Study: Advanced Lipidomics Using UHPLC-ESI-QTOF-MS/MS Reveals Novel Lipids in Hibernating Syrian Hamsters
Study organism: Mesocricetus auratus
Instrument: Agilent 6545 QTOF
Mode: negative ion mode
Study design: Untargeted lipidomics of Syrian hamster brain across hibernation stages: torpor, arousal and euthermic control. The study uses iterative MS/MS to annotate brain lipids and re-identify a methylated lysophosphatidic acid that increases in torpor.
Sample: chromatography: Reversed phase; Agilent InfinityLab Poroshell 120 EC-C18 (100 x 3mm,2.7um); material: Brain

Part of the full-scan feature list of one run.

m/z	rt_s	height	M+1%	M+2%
968.616	664	1.0e3	-	-
866.628	664	2.4e3	-	-
443.259	664	8.3e2	-	-
730.539	664	6.6e2	-	-
946.625	664	6.1e2	-	-
699.519	665	1.2e3	-	-
887.617	665	1.2e3	-	-
973.645	665	1.2e3	-	-
1054.644	666	7.7e2	-	-
946.537	666	8.5e2	63	-
867.626	666	7.0e2	-	-
156.943	666	7.0e2	-	-
1028.539	666	6.7e2	-	-
974.643	666	6.0e2	-	-
864.535	667	1.7e3	63	-
906.633	667	1.1e3	64	-
180.974	667	7.9e2	-	-
172.998	667	6.7e2	-	-
79.965	667	6.2e2	-	-
278.186	667	5.9e2	-	-
972.641	667	2.2e3	-	-
102.932	668	5.9e2	-	-
101.934	668	1.4e3	-	-
470.278	668	2.2e3	34	-
132.923	668	8.1e2	-	-
119.924	669	1.2e3	-	-
842.607	669	6.3e2	-	-
468.282	669	3.1e3	-	-
841.602	669	1.0e3	-	-
519.279	670	9.2e2	51	-
886.614	670	2.5e3	-	-
855.585	670	5.9e2	-	-
1140.613	670	9.7e2	54	-
131.034	670	7.8e2	-	-
271.227	670	6.1e2	-	-
852.540	671	1.6e3	-	-
441.262	671	1.1e3	-	-
869.648	671	9.6e2	-	-
888.627	671	8.8e2	54	-
1099.629	671	7.0e2	-	-
187.097	671	9.3e2	-	-
1082.789	671	8.3e2	-	-
582.368	671	7.8e2	-	-
769.557	671	6.5e2	-	-
817.620	671	2.1e3	36	-
850.542	671	1.5e3	49	-
815.619	671	1.1e3	-	-
854.578	671	9.7e2	-	-
1049.808	671	9.0e2	-	-
1077.839	671	8.4e2	-	-
853.542	671	7.3e2	-	-
812.571	671	6.4e2	69	-
870.645	672	3.9e3	45	14
994.641	672	3.8e3	58	21
898.676	672	3.4e3	55	16
874.558	672	1.0e3	45	-
792.554	672	3.7e3	51	-
903.568	672	2.8e3	36	14
1016.623	672	2.6e3	58	19
934.620	672	2.2e3	52	26
1062.820	672	1.1e3	65	39
1098.625	672	1.1e3	-	-
1110.819	672	7.9e2	69	-
933.603	672	6.1e2	-	-
1096.805	672	1.0e3	69	35
101.060	672	6.4e2	-	-
1083.793	672	6.3e2	56	-
816.617	672	3.8e3	-	-
838.626	672	1.4e3	-	-
1048.806	672	1.2e3	-	-
854.623	672	9.3e2	-	-
810.595	673	1.8e3	29	-
914.644	673	1.7e3	-	-
1076.835	673	9.2e2	-	-
1054.885	673	7.4e2	-	-
482.298	673	9.7e2	-	-
542.494	673	7.6e2	-	-
675.541	673	6.0e2	-	-
1499.165	674	9.1e2	-	-
957.614	674	2.0e3	42	-
878.556	674	8.7e2	-	-
928.583	674	2.2e3	74	-
115.920	674	1.1e3	-	-
1074.820	674	7.4e2	-	-
299.258	674	7.0e2	-	-
776.559	674	9.1e2	54	-
841.633	674	6.5e2	-	-
1525.180	674	6.2e2	59	-
956.612	675	3.2e3	-	-
896.661	675	1.8e3	63	-
924.692	675	1.7e3	55	23
269.212	675	1.1e3	-	-
1498.163	675	8.1e2	-	-
1122.820	675	7.9e2	-	-
842.632	675	2.4e3	42	16
881.648	675	2.1e3	-	-
960.635	675	1.5e3	51	-
891.552	675	1.3e3	-	-
1088.837	675	6.7e2	-	-
879.558	675	6.2e2	-	-
